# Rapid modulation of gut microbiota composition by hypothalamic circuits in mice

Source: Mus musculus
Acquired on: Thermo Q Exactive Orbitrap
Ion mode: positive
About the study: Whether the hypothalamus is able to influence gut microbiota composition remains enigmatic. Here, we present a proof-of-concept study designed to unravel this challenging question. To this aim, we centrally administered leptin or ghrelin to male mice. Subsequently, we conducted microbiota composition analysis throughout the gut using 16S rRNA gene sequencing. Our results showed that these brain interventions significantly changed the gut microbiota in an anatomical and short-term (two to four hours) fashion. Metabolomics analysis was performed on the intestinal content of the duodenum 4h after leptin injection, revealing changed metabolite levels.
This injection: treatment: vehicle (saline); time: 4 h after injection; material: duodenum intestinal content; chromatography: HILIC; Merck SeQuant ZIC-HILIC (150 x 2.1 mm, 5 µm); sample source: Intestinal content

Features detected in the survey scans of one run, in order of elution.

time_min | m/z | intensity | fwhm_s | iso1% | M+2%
3.43 | 241.170 | 1.6e5 | 10 | - | -
3.43 | 209.128 | 1.4e5 | 13 | - | -
3.43 | 361.154 | 1.2e5 | 13 | - | -
3.43 | 367.238 | 1.2e5 | 16 | - | -
3.43 | 220.169 | 8.3e4 | 19 | - | -
3.43 | 219.185 | 6.8e4 | 20 | - | -
3.43 | 209.092 | 4.4e4 | 19 | - | -
3.48 | 515.315 | 1.1e6 | 16 | 28 | -
3.48 | 208.064 | 2.5e5 | 13 | - | -
3.48 | 193.170 | 2.5e5 | 29 | - | -
3.48 | 529.294 | 2.1e5 | 16 | - | -
3.48 | 480.278 | 1.8e5 | 13 | - | -
3.48 | 357.212 | 1.2e5 | 26 | - | -
3.48 | 517.292 | 9.5e4 | 19 | - | -
3.48 | 357.176 | 7.2e4 | 16 | - | -
3.48 | 382.258 | 3.8e4 | 29 | - | -
3.54 | 132.102 | 1.3e6 | 13 | - | -
3.54 | 151.061 | 1.3e6 | 16 | - | -
3.54 | 139.050 | 1.0e6 | 13 | - | -
3.54 | 228.232 | 6.5e5 | 16 | 14 | -
3.54 | 423.198 | 6.1e5 | 16 | 20 | -
3.54 | 180.138 | 5.8e5 | 16 | 11 | -
3.54 | 240.036 | 5.7e5 | 16 | - | -
3.54 | 190.071 | 4.4e5 | 16 | - | -
3.54 | 486.233 | 3.1e5 | 16 | - | -
3.54 | 83.080 | 2.1e5 | 13 | - | -
3.54 | 148.060 | 1.9e5 | 13 | - | -
3.54 | 113.071 | 1.8e5 | 23 | - | -
3.54 | 176.037 | 1.8e5 | 16 | - | -
3.54 | 387.169 | 1.6e5 | 16 | - | -
3.54 | 104.053 | 1.6e5 | 13 | - | -
3.54 | 244.129 | 1.3e5 | 13 | - | -
3.54 | 272.124 | 1.3e5 | 13 | - | -
3.54 | 248.214 | 1.2e5 | 13 | - | -
3.54 | 397.244 | 9.9e4 | 13 | - | -
3.54 | 714.506 | 9.8e4 | 16 | 39 | -
3.54 | 373.208 | 9.6e4 | 13 | - | -
3.54 | 134.027 | 8.5e4 | 13 | - | -
3.54 | 262.193 | 7.3e4 | 16 | - | -
3.54 | 398.341 | 6.9e4 | 13 | - | -
3.54 | 239.113 | 5.8e4 | 16 | - | -
3.54 | 447.228 | 5.7e4 | 26 | - | -
3.54 | 742.536 | 5.2e4 | 23 | - | -
3.54 | 336.253 | 5.0e4 | 13 | - | -
3.54 | 242.032 | 4.5e4 | 13 | - | -
3.54 | 358.331 | 4.2e4 | 23 | - | -
3.54 | 550.340 | 4.1e4 | 49 | - | -
3.59 | 428.388 | 1.2e6 | 13 | 31 | -
3.59 | 72.081 | 3.6e5 | 20 | - | -
3.59 | 353.083 | 2.5e5 | 16 | - | -
3.59 | 343.197 | 1.5e5 | 20 | - | -
3.59 | 126.066 | 9.6e4 | 16 | - | -
3.59 | 454.266 | 8.3e4 | 13 | - | -
3.59 | 286.139 | 8.1e4 | 23 | - | -
3.59 | 615.349 | 7.8e4 | 16 | - | -
3.59 | 331.160 | 7.7e4 | 16 | - | -
3.59 | 67.029 | 6.9e4 | 212 | - | -
3.59 | 759.432 | 5.4e4 | 13 | - | -
3.59 | 276.101 | 4.9e4 | 16 | - | -
3.59 | 210.131 | 3.6e4 | 16 | - | -
3.59 | 112.076 | 3.6e4 | 39 | - | -
3.59 | 310.274 | 3.6e4 | 13 | - | -
3.65 | 414.372 | 9.4e5 | 13 | 29 | -
3.65 | 384.144 | 4.3e5 | 13 | - | -
3.65 | 140.071 | 2.6e5 | 16 | - | -
3.65 | 426.372 | 2.5e5 | 20 | 39 | -
3.65 | 178.159 | 1.1e5 | 16 | - | -
3.65 | 204.102 | 5.4e4 | 13 | - | -
3.65 | 441.223 | 4.5e4 | 13 | - | -
3.70 | 133.061 | 1.7e6 | 13 | - | -
3.70 | 289.227 | 3.8e5 | 13 | 20 | -
3.70 | 115.050 | 3.2e5 | 13 | - | -
3.70 | 647.339 | 1.8e5 | 23 | 51 | -
3.70 | 227.154 | 1.5e5 | 23 | 19 | -
3.70 | 110.060 | 1.1e5 | 20 | - | -
3.70 | 144.175 | 8.5e4 | 23 | - | -
3.70 | 131.016 | 8.5e4 | 16 | - | -
3.70 | 103.955 | 8.0e4 | 45 | - | -
3.70 | 424.357 | 8.0e4 | 23 | - | -
3.70 | 215.154 | 5.2e4 | 16 | - | -
3.70 | 295.180 | 4.9e4 | 13 | - | -
3.76 | 152.050 | 7.1e5 | 19 | - | -
3.76 | 234.079 | 5.4e5 | 13 | - | -
3.76 | 306.111 | 2.8e5 | 16 | - | -
3.76 | 154.123 | 2.4e5 | 19 | - | -
3.76 | 194.117 | 1.7e5 | 26 | - | -
3.76 | 257.113 | 1.5e5 | 16 | - | -
3.76 | 412.357 | 1.3e5 | 16 | 28 | -
3.76 | 276.138 | 9.7e4 | 13 | - | -
3.76 | 433.229 | 9.5e4 | 13 | - | -
3.76 | 251.106 | 9.4e4 | 13 | - | -
3.76 | 154.061 | 6.7e4 | 16 | - | -
3.76 | 125.096 | 6.4e4 | 26 | - | -
3.76 | 167.081 | 5.7e4 | 16 | - | -
3.76 | 271.180 | 5.7e4 | 16 | - | -
3.76 | 117.066 | 5.0e4 | 13 | - | -
3.76 | 219.097 | 4.2e4 | 13 | - | -
3.76 | 659.482 | 3.9e4 | 13 | - | -
3.76 | 399.223 | 3.8e4 | 13 | - | -
3.76 | 217.133 | 3.5e4 | 29 | - | -
3.81 | 232.181 | 9.2e5 | 13 | 15 | -
3.81 | 72.081 | 3.3e5 | 32 | - | -
3.81 | 152.107 | 2.5e5 | 19 | - | -
3.81 | 83.080 | 2.1e5 | 32 | - | -
3.81 | 393.223 | 1.9e5 | 16 | 24 | -
3.81 | 446.224 | 1.9e5 | 16 | - | -
3.81 | 83.057 | 1.7e5 | 26 | - | -
3.81 | 168.065 | 1.7e5 | 52 | - | -
3.81 | 690.506 | 1.1e5 | 42 | 44 | -
3.81 | 212.128 | 9.7e4 | 16 | - | -
3.81 | 369.214 | 7.3e4 | 23 | - | -
3.81 | 258.206 | 6.7e4 | 10 | - | -
3.81 | 401.239 | 6.1e4 | 45 | - | -
3.81 | 498.325 | 5.5e4 | 16 | - | -
3.81 | 153.139 | 5.2e4 | 26 | - | -
3.81 | 609.395 | 5.0e4 | 16 | - | -
3.81 | 266.165 | 4.9e4 | 13 | - | -
3.81 | 716.519 | 4.4e4 | 36 | - | -
3.86 | 464.282 | 1.1e6 | 52 | - | -
3.86 | 482.293 | 9.3e5 | 55 | - | -
3.86 | 118.086 | 9.1e5 | 26 | - | -
3.86 | 416.388 | 6.2e5 | 10 | - | -
3.86 | 286.176 | 3.7e5 | 16 | - | -
3.86 | 210.128 | 3.6e5 | 13 | - | -
3.86 | 179.154 | 2.7e5 | 19 | 15 | -
3.86 | 205.170 | 1.7e5 | 19 | - | -
3.86 | 316.186 | 1.2e5 | 16 | - | -
3.86 | 402.198 | 1.2e5 | 13 | - | -
3.86 | 213.138 | 1.2e5 | 16 | - | -
3.86 | 172.206 | 9.7e4 | 29 | - | -
3.86 | 192.138 | 9.3e4 | 16 | - | -
3.86 | 533.324 | 7.9e4 | 36 | - | -
3.86 | 718.537 | 6.9e4 | 33 | 46 | -
3.86 | 220.169 | 6.9e4 | 19 | - | -
3.86 | 196.133 | 6.3e4 | 33 | - | -
3.86 | 442.229 | 6.1e4 | 19 | - | -
3.86 | 414.234 | 6.0e4 | 32 | - | -
3.86 | 466.290 | 5.8e4 | 32 | - | -
3.86 | 403.200 | 5.8e4 | 13 | - | -
3.86 | 496.313 | 5.4e4 | 19 | - | -
3.86 | 198.128 | 5.0e4 | 23 | - | -
3.86 | 349.248 | 5.0e4 | 13 | - | -
3.86 | 201.139 | 4.5e4 | 16 | - | -
3.86 | 484.300 | 4.3e4 | 52 | - | -
3.86 | 203.154 | 4.2e4 | 13 | - | -
3.86 | 203.118 | 4.1e4 | 46 | - | -
3.92 | 257.164 | 2.9e5 | 13 | - | -
3.92 | 392.173 | 2.6e5 | 13 | - | -
3.92 | 326.207 | 2.3e5 | 16 | - | -
3.92 | 196.108 | 1.7e5 | 16 | - | -
3.92 | 176.143 | 1.5e5 | 23 | - | -
3.92 | 334.176 | 9.5e4 | 10 | - | -
3.92 | 164.143 | 9.0e4 | 19 | - | -
3.92 | 244.118 | 7.4e4 | 19 | - | -
3.92 | 183.076 | 7.1e4 | 13 | - | -
3.92 | 372.347 | 5.0e4 | 13 | - | -
3.92 | 206.154 | 4.0e4 | 55 | - | -
3.97 | 226.122 | 1.6e6 | 13 | - | -
3.97 | 122.096 | 1.6e6 | 10 | 14 | -
3.97 | 155.154 | 3.2e5 | 13 | - | -
3.97 | 269.164 | 3.1e5 | 16 | - | -
3.97 | 220.100 | 1.5e5 | 26 | - | -
3.97 | 342.300 | 1.5e5 | 46 | 30 | -
3.97 | 175.123 | 1.2e5 | 29 | - | -
3.97 | 442.266 | 1.1e5 | 16 | - | -
3.97 | 218.165 | 1.0e5 | 29 | - | -
3.97 | 211.108 | 7.7e4 | 19 | - | -
3.97 | 312.216 | 7.7e4 | 13 | - | -
3.97 | 403.164 | 6.7e4 | 13 | - | -
3.97 | 326.171 | 5.6e4 | 26 | - | -
3.97 | 497.303 | 5.1e4 | 39 | - | -
3.97 | 500.333 | 5.1e4 | 26 | - | -
3.97 | 182.092 | 3.5e4 | 16 | - | -
3.97 | 189.139 | 3.4e4 | 32 | - | -
4.03 | 196.112 | 1.0e6 | 13 | - | -
4.03 | 173.132 | 5.7e5 | 10 | - | -
4.03 | 186.222 | 4.9e5 | 23 | 14 | -
4.03 | 222.185 | 2.9e5 | 19 | 13 | -
4.03 | 414.321 | 1.7e5 | 13 | - | -
4.03 | 580.242 | 1.5e5 | 23 | 39 | -
4.03 | 545.293 | 1.0e5 | 19 | - | -
4.03 | 199.123 | 7.2e4 | 19 | - | -
4.03 | 562.317 | 5.5e4 | 13 | - | -
4.03 | 250.180 | 5.1e4 | 19 | - | -
4.03 | 214.118 | 5.0e4 | 16 | - | -
4.08 | 142.159 | 5.0e5 | 13 | 9 | -
4.08 | 180.138 | 2.9e5 | 16 | - | -
4.08 | 165.139 | 2.8e5 | 26 | - | -
4.08 | 184.112 | 1.6e5 | 10 | - | -
4.08 | 517.362 | 1.6e5 | 39 | - | -
4.08 | 83.081 | 1.3e5 | 26 | - | -
4.08 | 213.102 | 7.4e4 | 19 | - | -
4.08 | 312.289 | 7.4e4 | 13 | - | -
4.08 | 500.319 | 6.6e4 | 26 | - | -
4.08 | 204.113 | 4.3e4 | 16 | - | -
4.08 | 139.123 | 4.2e4 | 23 | - | -
4.13 | 188.201 | 9.3e5 | 13 | - | -
4.13 | 100.076 | 8.5e5 | 23 | - | -
4.13 | 344.315 | 7.9e5 | 19 | 25 | -
4.13 | 208.133 | 6.3e5 | 10 | - | -
4.13 | 84.057 | 5.9e5 | 49 | - | -
4.13 | 162.128 | 5.7e5 | 13 | - | -
4.13 | 191.154 | 4.8e5 | 13 | - | -
4.13 | 126.055 | 4.0e5 | 19 | - | -
4.13 | 465.285 | 3.5e5 | 49 | - | -
4.13 | 60.045 | 3.4e5 | 59 | - | -
4.13 | 483.297 | 2.9e5 | 55 | - | -
4.13 | 243.149 | 2.9e5 | 16 | - | -
4.13 | 83.040 | 2.1e5 | 36 | - | -
4.13 | 194.154 | 1.7e5 | 13 | - | -
4.13 | 227.139 | 1.4e5 | 19 | - | -
4.13 | 384.186 | 1.1e5 | 23 | - | -
4.13 | 238.143 | 8.2e4 | 19 | - | -
4.13 | 329.182 | 7.6e4 | 13 | - | -
4.13 | 129.331 | 7.0e4 | 42 | - | -
4.13 | 149.071 | 5.3e4 | 16 | - | -
4.13 | 252.149 | 4.9e4 | 23 | - | -
4.13 | 223.180 | 4.6e4 | 19 | - | -
4.13 | 222.149 | 4.2e4 | 52 | - | -
4.13 | 224.128 | 4.1e4 | 19 | - | -
4.13 | 251.185 | 3.7e4 | 72 | - | -
4.13 | 420.331 | 3.5e4 | 69 | - | -
4.13 | 272.258 | 3.5e4 | 20 | - | -
4.13 | 466.277 | 3.5e4 | 49 | - | -
4.13 | 355.284 | 3.5e4 | 42 | - | -
4.19 | 444.383 | 1.0e6 | 13 | 30 | -
4.19 | 414.336 | 5.5e5 | 13 | - | -
4.19 | 240.195 | 3.0e5 | 13 | - | -
4.19 | 67.042 | 2.7e5 | 65 | - | -
4.19 | 229.118 | 2.5e5 | 20 | - | -
4.19 | 312.191 | 2.4e5 | 16 | - | -
4.19 | 442.368 | 2.3e5 | 13 | 30 | -
4.19 | 247.129 | 2.2e5 | 16 | - | -
4.19 | 187.123 | 1.7e5 | 16 | - | -
4.19 | 178.123 | 1.6e5 | 16 | - | -
4.19 | 188.118 | 1.3e5 | 19 | - | -
4.19 | 293.186 | 1.3e5 | 16 | - | -
4.19 | 204.149 | 1.1e5 | 13 | - | -
4.19 | 156.175 | 1.0e5 | 10 | - | -
4.19 | 332.298 | 9.7e4 | 13 | - | -
4.19 | 208.170 | 9.5e4 | 16 | - | -
4.19 | 387.187 | 8.2e4 | 16 | - | -
4.19 | 412.305 | 8.2e4 | 13 | - | -
4.19 | 375.187 | 8.0e4 | 13 | - | -
4.19 | 170.096 | 7.7e4 | 13 | - | -
4.19 | 184.133 | 4.9e4 | 33 | - | -
4.19 | 214.123 | 4.8e4 | 26 | - | -
4.19 | 251.175 | 4.0e4 | 32 | - | -
4.19 | 154.159 | 3.6e4 | 19 | - | -
4.24 | 178.134 | 1.5e6 | 13 | - | -
4.24 | 496.326 | 1.6e5 | 16 | 33 | -
4.24 | 513.354 | 1.0e5 | 16 | - | -
4.24 | 239.139 | 9.4e4 | 16 | - | -
4.24 | 440.352 | 5.7e4 | 13 | - | -
4.24 | 83.072 | 4.1e4 | 42 | - | -
4.24 | 228.232 | 3.9e4 | 19 | - | -
4.24 | 534.357 | 3.7e4 | 26 | - | -
4.29 | 196.169 | 1.1e6 | 13 | 11 | -
4.29 | 166.123 | 8.2e5 | 13 | - | -
4.29 | 102.066 | 6.6e5 | 33 | - | -
4.29 | 150.128 | 3.3e5 | 26 | - | -
4.29 | 430.368 | 3.2e5 | 20 | 40 | -
4.29 | 140.143 | 2.9e5 | 10 | - | -
4.29 | 284.294 | 2.6e5 | 10 | - | -
4.29 | 324.289 | 2.3e5 | 13 | - | -
4.29 | 177.139 | 2.1e5 | 20 | - | -
4.29 | 163.123 | 1.1e5 | 29 | - | -
4.29 | 226.143 | 8.4e4 | 20 | - | -
4.29 | 408.310 | 8.3e4 | 111 | - | -
4.29 | 261.108 | 6.7e4 | 16 | - | -
4.29 | 205.133 | 6.1e4 | 20 | - | -
4.29 | 391.207 | 5.4e4 | 13 | - | -
4.29 | 244.129 | 5.1e4 | 16 | - | -
4.29 | 236.201 | 5.1e4 | 23 | - | -
4.35 | 174.102 | 1.2e6 | 20 | 10 | -
4.35 | 160.169 | 6.5e5 | 13 | - | -
4.35 | 173.107 | 4.7e5 | 16 | 15 | 27
4.35 | 767.400 | 4.6e5 | 13 | 41 | 11
4.35 | 446.399 | 4.4e5 | 13 | 36 | -
4.35 | 219.097 | 1.8e5 | 20 | - | -
4.35 | 115.123 | 8.7e4 | 10 | - | -
4.35 | 428.352 | 8.6e4 | 16 | - | -
4.40 | 182.154 | 6.2e5 | 13 | - | -
4.40 | 151.123 | 5.9e5 | 13 | - | -
4.40 | 200.107 | 5.3e5 | 13 | - | -
4.40 | 168.138 | 3.9e5 | 13 | - | -
4.40 | 781.379 | 3.2e5 | 13 | 40 | -
4.40 | 269.101 | 3.0e5 | 16 | - | -
4.40 | 166.072 | 2.8e5 | 13 | - | -
4.40 | 190.134 | 2.4e5 | 20 | - | -
4.40 | 169.076 | 2.3e5 | 16 | - | -
4.40 | 136.112 | 1.6e5 | 23 | - | -
4.40 | 312.130 | 9.4e4 | 16 | - | -
4.46 | 183.092 | 1.5e6 | 13 | 11 | -
4.46 | 176.164 | 8.2e5 | 10 | - | -
4.46 | 138.043 | 5.5e5 | 13 | - | -
4.46 | 83.058 | 5.5e5 | 68 | - | -
4.46 | 160.133 | 5.4e5 | 13 | - | -
4.46 | 496.272 | 4.6e5 | 20 | 29 | -
4.46 | 514.283 | 4.0e5 | 20 | - | -
4.46 | 251.091 | 2.9e5 | 10 | - | -
4.46 | 164.107 | 2.8e5 | 13 | - | -
4.46 | 152.107 | 2.1e5 | 13 | - | -
4.46 | 432.383 | 1.5e5 | 29 | - | -
4.46 | 125.107 | 1.4e5 | 16 | - | -
4.46 | 503.315 | 1.4e5 | 33 | - | -
4.46 | 229.133 | 9.0e4 | 29 | - | -
4.46 | 258.206 | 6.6e4 | 13 | - | -
4.46 | 128.143 | 5.8e4 | 33 | - | -
4.46 | 121.040 | 4.1e4 | 13 | - | -
4.46 | 161.107 | 3.7e4 | 69 | - | -
4.46 | 180.088 | 3.6e4 | 13 | - | -
4.51 | 636.342 | 1.7e6 | 16 | 31 | 9
4.51 | 650.321 | 1.4e6 | 16 | 35 | -
4.51 | 344.315 | 8.6e5 | 16 | 21 | -
4.51 | 137.052 | 6.4e5 | 13 | - | -
4.51 | 137.002 | 2.4e5 | 13 | - | -
4.51 | 189.102 | 1.8e5 | 36 | - | -
4.51 | 192.138 | 1.0e5 | 13 | - | -
4.51 | 126.128 | 7.1e4 | 26 | - | -
4.51 | 95.057 | 5.2e4 | 88 | - | -
4.51 | 134.081 | 4.4e4 | 69 | - | -
4.51 | 68.050 | 4.1e4 | 137 | - | -
4.51 | 135.079 | 3.7e4 | 20 | - | -
4.51 | 131.118 | 3.7e4 | 62 | - | -
4.57 | 178.072 | 5.5e5 | 16 | - | -
4.57 | 229.170 | 5.2e5 | 13 | - | -
4.57 | 259.201 | 3.6e5 | 29 | 13 | -
4.57 | 534.309 | 3.5e5 | 16 | 21 | -
4.57 | 498.288 | 3.0e5 | 16 | 31 | -
4.57 | 155.107 | 2.8e5 | 13 | - | -
4.57 | 154.072 | 2.0e5 | 16 | - | -
4.57 | 634.327 | 1.9e5 | 13 | 40 | -
4.57 | 272.160 | 1.3e5 | 20 | - | -
4.57 | 110.035 | 1.1e5 | 13 | - | -
4.57 | 119.035 | 6.5e4 | 13 | - | -
4.57 | 478.261 | 6.0e4 | 16 | - | -
4.57 | 272.197 | 4.9e4 | 20 | - | -
4.62 | 137.040 | 1.2e6 | 10 | - | -
4.62 | 137.051 | 8.0e5 | 16 | - | -
4.62 | 137.038 | 4.7e5 | 13 | - | -
4.62 | 513.300 | 2.6e5 | 20 | - | -
4.62 | 83.080 | 2.4e5 | 52 | - | -
4.62 | 652.336 | 2.0e5 | 10 | - | -
4.62 | 156.138 | 1.8e5 | 23 | - | -
4.62 | 290.134 | 1.7e5 | 23 | - | -
4.62 | 379.207 | 1.5e5 | 16 | - | -
4.62 | 150.058 | 1.5e5 | 189 | - | -
4.62 | 573.356 | 1.4e5 | 10 | - | -
4.62 | 494.347 | 1.2e5 | 13 | - | -
4.62 | 238.134 | 8.8e4 | 13 | - | -
4.62 | 174.185 | 8.8e4 | 16 | - | -
4.62 | 284.149 | 7.7e4 | 26 | - | -
4.62 | 373.208 | 5.7e4 | 43 | - | -
4.62 | 788.543 | 5.6e4 | 20 | - | -
4.62 | 160.062 | 4.8e4 | 16 | - | -
4.62 | 155.081 | 4.7e4 | 49 | - | -
4.62 | 360.165 | 4.1e4 | 29 | - | -
4.62 | 195.088 | 3.8e4 | 121 | - | -
4.62 | 144.175 | 3.6e4 | 23 | - | -
4.68 | 764.543 | 5.8e5 | 16 | 41 | -
4.68 | 272.100 | 4.7e5 | 10 | - | -
4.68 | 582.218 | 3.3e5 | 29 | 29 | -
4.68 | 792.575 | 3.1e5 | 16 | 46 | -
4.68 | 394.189 | 2.6e5 | 13 | 18 | -
4.68 | 387.223 | 1.7e5 | 16 | - | -
4.68 | 372.285 | 1.5e5 | 23 | - | -
4.68 | 552.207 | 9.5e4 | 23 | - | -
4.68 | 613.338 | 8.0e4 | 26 | - | -
4.68 | 401.239 | 7.1e4 | 20 | - | -
4.68 | 790.558 | 6.3e4 | 13 | - | -
4.68 | 414.234 | 5.7e4 | 13 | - | -
4.68 | 405.198 | 5.4e4 | 26 | - | -
4.73 | 766.559 | 1.4e6 | 20 | 48 | 13
4.73 | 194.154 | 8.2e5 | 20 | 10 | -
4.73 | 214.180 | 3.8e5 | 23 | 12 | -
4.73 | 358.331 | 2.1e5 | 23 | 22 | -
4.73 | 205.097 | 1.4e5 | 16 | - | -
4.73 | 369.213 | 1.2e5 | 23 | - | -
4.73 | 577.519 | 1.1e5 | 20 | 40 | -
4.73 | 254.138 | 9.6e4 | 23 | - | -
4.73 | 513.267 | 7.2e4 | 20 | - | -
4.73 | 749.531 | 7.1e4 | 16 | - | -
4.73 | 432.209 | 6.7e4 | 20 | - | -
4.73 | 567.350 | 6.6e4 | 26 | - | -
4.73 | 518.313 | 5.9e4 | 16 | - | -
4.73 | 690.507 | 5.8e4 | 36 | - | -
4.73 | 450.394 | 5.5e4 | 16 | - | -
4.73 | 488.270 | 3.5e4 | 16 | - | -
4.79 | 200.164 | 3.6e5 | 23 | 14 | -
4.79 | 98.060 | 3.0e5 | 153 | - | -
4.79 | 137.059 | 2.8e5 | 16 | - | -
4.79 | 324.141 | 1.5e5 | 13 | - | -
4.79 | 150.077 | 1.1e5 | 23 | - | -
4.79 | 129.102 | 7.8e4 | 39 | - | -
4.79 | 286.237 | 6.0e4 | 16 | - | -
4.79 | 226.107 | 5.7e4 | 23 | - | -
4.84 | 130.050 | 1.3e6 | 20 | 6 | -
4.84 | 79.029 | 4.5e5 | 101 | - | -
4.84 | 138.091 | 4.4e5 | 26 | - | -
